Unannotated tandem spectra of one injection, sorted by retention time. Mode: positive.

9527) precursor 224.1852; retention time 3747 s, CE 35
strong (>30%): 182.8560 207.0873 208.0402
weak (<5%): 178.1826 180.0549 200.8265 205.9999 210.0575

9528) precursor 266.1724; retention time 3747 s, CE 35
strong (>30%): 97.0593 248.2586 249.0669 251.0538 256.9214
medium (5-30%): 100.0246 100.8969 135.1426 140.1072 155.0383 171.9649 218.1293 220.2816 222.0621 223.0185 224.8065 228.9771 230.8362 238.1342 247.0374
weak (<5%): 109.0859 141.1068 194.1274 206.1643 230.1408 234.1583 235.0415 243.0714

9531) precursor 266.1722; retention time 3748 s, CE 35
strong (>30%): 248.0381 248.9403
medium (5-30%): 96.9781 98.0125 100.1217 120.9485 135.0896 137.1017 174.0341 205.1299 208.2252 224.9740 230.9558 238.0773 239.0203 251.0616 257.3070
weak (<5%): 95.0311 130.0578 138.0953 148.9074 152.1862 166.0961 190.8553 222.2575 224.0370 235.0636 236.0667

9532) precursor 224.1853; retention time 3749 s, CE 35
strong (>30%): 182.9726 207.1165
medium (5-30%): 200.7617 206.0925 208.0415
weak (<5%): 98.0605 180.0072

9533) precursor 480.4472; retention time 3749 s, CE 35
strong (>30%): 181.0664 307.1927 406.3483 439.2969 444.2572 445.3543 457.9126 462.2825
medium (5-30%): 139.0426 188.1425 197.0533 243.2818 340.2996 362.9810 366.1850 366.9018 381.2077 415.2789 420.5099 423.2488 436.2410 437.1412 439.9583 447.9181 453.3298 455.8208 463.4585 470.9080

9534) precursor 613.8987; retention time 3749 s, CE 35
strong (>30%): 262.2100 341.7601 357.2445 370.1900 371.3469 381.4318 409.2439 423.4264 427.5216 483.5904 497.1715 511.3802 525.4758 531.3401 539.2888 566.9191 577.4000 595.3119 595.9820
medium (5-30%): 204.9132 237.1172 336.3510 389.1628 495.4740 500.5595 508.3159 524.1169 555.4202

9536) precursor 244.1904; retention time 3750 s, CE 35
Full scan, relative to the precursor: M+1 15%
strong (>30%): 226.1278

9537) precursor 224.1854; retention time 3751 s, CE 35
strong (>30%): 182.8408 207.0935
medium (5-30%): 200.9240 206.0938 208.0964

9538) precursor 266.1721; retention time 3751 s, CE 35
strong (>30%): 248.2403 249.1184 251.0369
medium (5-30%): 83.0808 95.0845 97.8774 106.8938 110.1318 111.0175 120.1414 152.1850 159.1271 165.1120 182.0374 190.9760 218.9973 220.0042 222.0344 223.9805 225.0033 230.0351 234.1808 238.1890 257.1652
weak (<5%): 97.1089 168.0389 194.1541 196.0263

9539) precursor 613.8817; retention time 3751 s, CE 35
strong (>30%): 268.2129 381.3904 482.3773 578.3073 595.3064
medium (5-30%): 195.2095 239.0593 253.0927 254.0171 261.1609 267.1314 285.0723 327.1567 335.3481 367.2880 383.4355 403.0688 439.4036 456.1978 481.5014 490.2924 501.4645 518.9090 550.5640 575.1911 577.2689 597.4565 604.9720

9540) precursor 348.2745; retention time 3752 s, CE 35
strong (>30%): 155.0754 172.8691 295.0563 313.0445 330.1856 331.0291
medium (5-30%): 123.0502 181.1551 204.0840 213.1152 271.3015 288.0794 290.0649 311.8962
weak (<5%): 161.0179 165.0869 174.8899 193.8770 208.8323 224.2440 256.9049 285.0329 288.9337 297.0805 298.6754 299.3030 307.0268 339.3395

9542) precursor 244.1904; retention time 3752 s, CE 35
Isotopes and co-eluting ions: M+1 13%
strong (>30%): 226.1380

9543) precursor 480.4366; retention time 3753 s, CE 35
strong (>30%): 141.0484 253.2000 276.9471 363.1727 421.2388 444.3528 450.2903 462.3898 463.0784
medium (5-30%): 137.0780 237.0633 320.1758 333.3083 339.8409 346.9385 372.9738 382.6921 388.7821 413.0778 434.4872 438.3815 445.0665 445.7159 447.9583 448.7198 452.8388 457.2870 478.1445

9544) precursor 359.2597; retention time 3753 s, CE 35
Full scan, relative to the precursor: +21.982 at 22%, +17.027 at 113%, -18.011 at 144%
strong (>30%): 341.1853
medium (5-30%): 226.9781 299.0292 323.4028 342.2031
weak (<5%): 144.9682 196.8807 211.1545 218.9902 237.0700 241.0208 255.2086 258.9995 283.2377 287.0463 301.1014 317.9221

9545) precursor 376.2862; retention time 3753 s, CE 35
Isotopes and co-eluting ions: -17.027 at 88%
strong (>30%): 358.1804 359.1606
medium (5-30%): 122.8869 125.0450 157.0557 164.8086 169.0495 175.2219 181.0326 192.8868 207.2450 242.0908 242.7314 245.1031 257.2266 268.9376 272.0565 284.8419 298.0128 300.2131 325.2474 326.9568 335.0984 341.1078 348.3004 355.1037 356.3463
weak (<5%): 270.9440

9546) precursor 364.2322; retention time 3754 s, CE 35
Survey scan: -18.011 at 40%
strong (>30%): 346.2470
medium (5-30%): 171.0740 184.0740 237.2655 253.2523 269.1432 301.1711 315.0046 319.0840 321.3400 323.0468 328.3735
weak (<5%): 107.0987 113.0874 147.1377 175.0652 201.1594 203.2586 212.2570 217.2196 225.8575 266.0534 271.2691 278.8897 286.1021 293.2213 297.7516 332.9319

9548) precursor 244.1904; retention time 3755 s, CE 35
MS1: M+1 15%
strong (>30%): 226.1494

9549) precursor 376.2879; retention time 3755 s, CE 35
strong (>30%): 340.8713 358.2279 359.0840
medium (5-30%): 131.9394 153.0211 213.0306 221.1603 223.2237 230.0452 236.9610 249.1670 252.9835 275.1300 285.0923 306.2458 313.2363 313.9367 330.0328 332.6771 333.7761 334.9082 345.2368 367.2046
weak (<5%): 207.7939 227.1120 233.1255 256.7221 327.3834

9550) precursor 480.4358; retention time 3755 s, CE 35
strong (>30%): 178.9780 223.0311 322.3284 380.0755 419.4179 430.6603 462.1518 463.2279
medium (5-30%): 185.2319 211.8181 264.3087 276.8512 279.3363 287.0981 361.2490 391.1286 392.2623 406.4108 417.2807 423.3022 434.3701 436.3640 437.2729 442.3678 445.3649 448.9035 450.0244 455.7251

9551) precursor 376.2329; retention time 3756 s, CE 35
strong (>30%): 334.8658 341.1943 358.2568 359.1445
medium (5-30%): 123.0941 167.0998 168.8870 205.1560 209.0784 211.1808 236.2354 267.2851 271.2175 277.1838 283.1258 285.2650 299.0437 300.0092 313.1498 316.2420 317.2360 318.1130 331.1463 345.0873 348.3884 356.1982 357.3091 367.8398

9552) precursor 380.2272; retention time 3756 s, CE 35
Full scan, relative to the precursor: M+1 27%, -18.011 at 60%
strong (>30%): 362.1362
medium (5-30%): 123.0881 141.0767 170.9784 180.9317 254.2212 322.0775 334.2720 335.1764 339.1582 344.2808 356.8181 361.3352 363.4399
weak (<5%): 112.8463 125.1472 178.1143 222.1485 223.1603 226.1523 239.1230 247.9470 276.9702 280.1341 287.1498 331.0588 336.9274 339.9444

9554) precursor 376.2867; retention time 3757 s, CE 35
strong (>30%): 340.9841 358.2738 359.1151
medium (5-30%): 115.0092 123.0755 149.0573 165.1912 169.0428 191.1115 192.9836 209.0726 219.0944 219.8012 226.8181 239.1928 265.1186 268.9606 285.0562 293.0654 300.2874 313.0172 335.2432 348.2184 356.1944 357.2606
weak (<5%): 157.1680 197.0656 352.6985

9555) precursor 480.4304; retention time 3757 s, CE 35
strong (>30%): 204.1617 291.3620 319.1771 353.1372 421.4540 422.7170 427.1790 434.4826 439.0940 462.1096 462.8746
medium (5-30%): 165.0978 166.9876 246.9437 267.9984 268.8072 277.9701 279.9261 334.2803 365.4346 380.6548 386.3045 392.0676 404.1237 423.4192 430.1560 431.0621 438.4058

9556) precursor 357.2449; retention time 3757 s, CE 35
strong (>30%): 341.2220
medium (5-30%): 313.1802 323.2210
weak (<5%): 135.1492 147.9140 165.0966 181.0747 211.1721 231.2297 275.0366 296.1288 299.2065 324.0662 342.1827

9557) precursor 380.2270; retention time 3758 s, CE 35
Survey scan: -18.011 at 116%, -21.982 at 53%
strong (>30%): 339.2474 362.3951 363.3447
medium (5-30%): 114.9790 118.8371 124.9356 206.2574 212.0205 234.1542 239.2312 239.9702 258.8770 283.1267 292.1355 304.2986 305.1350 317.1766 320.0073 322.2101 329.1635 334.2321 335.0641 345.2047 352.3163 357.0655 370.9747 371.8826
weak (<5%): 245.0593

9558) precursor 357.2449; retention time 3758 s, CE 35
strong (>30%): 339.3450
medium (5-30%): 321.1905
weak (<5%): 223.2583 225.0665 245.1819 287.1855 298.9849 311.3079

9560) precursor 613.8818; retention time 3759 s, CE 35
strong (>30%): 283.2014 307.2928 311.3663 358.0697 365.1966 465.4995 481.0157 567.9136 595.3207
medium (5-30%): 270.9290 308.1804 323.0732 337.1323 397.0266 406.4838 409.2380 413.2415 425.3542 435.4510 478.4007 509.5256 526.5599 539.2028 550.8343 553.3748 554.9610 579.1957 596.1208

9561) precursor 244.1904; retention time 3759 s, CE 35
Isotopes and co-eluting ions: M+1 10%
strong (>30%): 227.1483
medium (5-30%): 213.1751

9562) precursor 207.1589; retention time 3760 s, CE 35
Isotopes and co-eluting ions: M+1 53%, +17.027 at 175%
strong (>30%): 133.0509 145.0448 151.0225
medium (5-30%): 88.9700 189.1122
weak (<5%): 101.0100 165.0749 166.0518 179.0383 190.8834

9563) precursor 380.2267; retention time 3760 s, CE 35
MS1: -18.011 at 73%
strong (>30%): 362.1141 363.2162
medium (5-30%): 125.0125 180.9924 210.0064 227.9701 253.2139 266.1955 281.2266 289.9767 291.0360 292.2617 296.0239 298.0457 334.0071 339.0593 344.1464 345.0077 356.9105 371.4290
weak (<5%): 152.9878 236.0557 282.6983 301.9753 320.1525 321.2648 323.2892 337.7180

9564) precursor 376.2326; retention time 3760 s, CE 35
strong (>30%): 358.4422
medium (5-30%): 124.9597 140.8286 155.9997 169.0552 177.1150 181.1521 195.1372 211.9287 213.1110 232.0199 254.7900 283.2709 285.2681 292.0867 299.9682 300.8705 310.8734 312.0989 312.9352 316.2522 331.1192 340.8577 344.9897 349.2277 359.3928
weak (<5%): 211.1456 335.2268

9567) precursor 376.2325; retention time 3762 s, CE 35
strong (>30%): 340.1637 341.2953 358.2206 359.1245
medium (5-30%): 123.0538 153.0205 155.0569 159.1683 166.9566 181.0007 182.9514 201.1523 203.1961 205.1867 209.1874 221.2612 223.2205 292.1906 311.7091 327.3171 330.1516 331.0196 335.1341 342.3485 348.3087
weak (<5%): 164.9656 302.3156 312.8998

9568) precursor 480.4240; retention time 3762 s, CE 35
strong (>30%): 462.3081 463.2172
medium (5-30%): 165.1059 181.0652 208.0436 222.0278 222.9987 227.1498 264.9947 275.1332 277.9250 294.2286 295.1494 366.2545 390.7456 392.9646 403.2256 406.7928 410.9464 417.0886 420.4386 421.3653 422.0603 423.0651 434.1188 439.1927 444.7841 471.7662

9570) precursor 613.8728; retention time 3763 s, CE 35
strong (>30%): 197.1928 481.2487 595.3033 596.5045
medium (5-30%): 235.1269 294.1562 309.3057 311.2717 363.3304 398.8828 408.3644 409.3966 439.5228 453.3585 463.4825 465.4084 467.3363 483.3046 485.5587 499.4970 511.0345 513.5208 524.2599 525.3327 553.5982 570.8600 597.7215

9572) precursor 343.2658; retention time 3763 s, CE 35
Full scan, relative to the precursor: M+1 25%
strong (>30%): 325.2022
weak (<5%): 307.3438

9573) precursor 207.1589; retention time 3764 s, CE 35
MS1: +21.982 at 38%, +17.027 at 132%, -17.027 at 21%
strong (>30%): 132.9660 144.9828 150.9912
medium (5-30%): 89.0099 189.1124
weak (<5%): 118.9550 149.0031 160.9238 179.0811 191.0138

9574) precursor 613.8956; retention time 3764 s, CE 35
strong (>30%): 252.9111 277.2820 283.2034 287.7548 307.3420 341.6673 357.2131 365.3463 379.4592 397.3160 398.9830 428.3006 429.9678 433.8496 481.4784 483.4059 495.1548 505.3831 507.3331 523.4058 559.4092 570.0899 577.6587 589.5156 595.2595 596.1556 597.1625 604.2597

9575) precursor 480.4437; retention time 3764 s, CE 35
strong (>30%): 444.2148 462.4084
medium (5-30%): 267.2770 306.9478 340.3916 365.2437 370.9501 386.2453 388.2245 391.2371 392.1384 407.3639 417.4742 423.2614 430.0548 434.2639 435.0653 445.2742 452.1657 463.2934
weak (<5%): 166.9687 292.2246 295.9669 311.3501 366.2852 418.9781 421.1660 465.2010

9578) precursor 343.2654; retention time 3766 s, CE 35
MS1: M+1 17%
strong (>30%): 325.2192
weak (<5%): 307.1395 325.9652

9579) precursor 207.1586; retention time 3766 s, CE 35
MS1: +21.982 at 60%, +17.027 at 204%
strong (>30%): 133.0295 151.0031
medium (5-30%): 88.9731 145.0924 189.1181
weak (<5%): 107.0257 118.9127 149.0409 165.1456 190.9079

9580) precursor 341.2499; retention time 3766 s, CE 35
strong (>30%): 323.2658
weak (<5%): 121.0282 146.9500 209.2118 247.3053 295.1541 305.2482

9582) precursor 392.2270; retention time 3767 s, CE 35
strong (>30%): 148.9515 150.0501 167.0891 374.2863
medium (5-30%): 123.0073 167.9293 260.7630 261.7264 280.0845 304.2286 357.0280 375.0604
weak (<5%): 145.0996 222.0344 263.8412 329.0534 332.3333 342.1416 343.1740 346.1454 361.1844 364.2243

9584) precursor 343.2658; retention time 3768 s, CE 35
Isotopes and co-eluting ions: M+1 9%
strong (>30%): 325.2141
weak (<5%): 307.2263

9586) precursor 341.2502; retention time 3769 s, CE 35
strong (>30%): 323.2379
medium (5-30%): 305.3145
weak (<5%): 121.0479 123.1042 135.0580 149.0610 209.1104 247.2436 295.0851

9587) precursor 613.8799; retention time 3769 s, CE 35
strong (>30%): 197.1036 379.1921 399.3331 423.1274 453.3594 483.4266 484.4378 498.3746 500.8929 528.9515 546.3068 555.1082 567.3957 568.0659 577.4487 585.4990
medium (5-30%): 213.2704 241.1250 325.0403 339.0673 363.3331 413.2896 417.4963 481.3834 499.4697 525.4538 543.3915 560.0482

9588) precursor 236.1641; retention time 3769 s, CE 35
strong (>30%): 166.0735
medium (5-30%): 151.0456
weak (<5%): 180.1040 221.1732

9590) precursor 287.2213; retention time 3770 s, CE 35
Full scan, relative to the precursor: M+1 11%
strong (>30%): 269.2646
medium (5-30%): 174.9194 187.1691 213.1138 222.9906 224.9954 226.9464 231.1277 246.0108 255.2470 259.2434 270.2732
weak (<5%): 124.8834 128.8321 133.0247 156.8200 159.8517 163.1199 172.8097 201.1215 215.0511 218.9017 229.0872 241.2190 242.9892 245.1960 256.0385 270.8839

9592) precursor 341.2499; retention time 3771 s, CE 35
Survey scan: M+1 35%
strong (>30%): 323.1889
weak (<5%): 108.9257 120.9783 135.0774 147.0387 247.2774 305.2264

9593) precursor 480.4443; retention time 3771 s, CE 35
strong (>30%): 462.4147
medium (5-30%): 155.1670 210.9646 221.1760 223.9072 336.1472 337.2288 362.2758 373.1324 374.2254 390.3623 398.1402 420.7010 422.1784 423.5156 436.7337 437.3811 438.4062 439.1965 444.3203 445.4358 451.8912 463.4562
weak (<5%): 205.0409 269.0825 361.3523 409.4808 416.3955

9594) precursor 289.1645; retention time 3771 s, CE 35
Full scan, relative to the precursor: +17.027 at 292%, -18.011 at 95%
strong (>30%): 227.1602 271.2269
medium (5-30%): 88.0846 89.0281 106.0781 111.0458 150.9714 156.1578 171.0390 175.1997 176.8591 215.2610 225.0710 226.1938 228.2521 243.2263 246.9420 247.8790 254.2014 272.2176
weak (<5%): 112.9023 134.9609 146.1406 161.0054 161.9160 188.9291 220.9900 252.2023

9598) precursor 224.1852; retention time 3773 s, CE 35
strong (>30%): 182.9448 207.0819
medium (5-30%): 200.8964 206.1539 208.1049
weak (<5%): 165.1421 178.0538 180.0440

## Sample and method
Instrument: LTQ-FT (Thermo Fisher Scientific)
Sample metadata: blank or medium control
Title: LC-MS analysis of parsley
Accession: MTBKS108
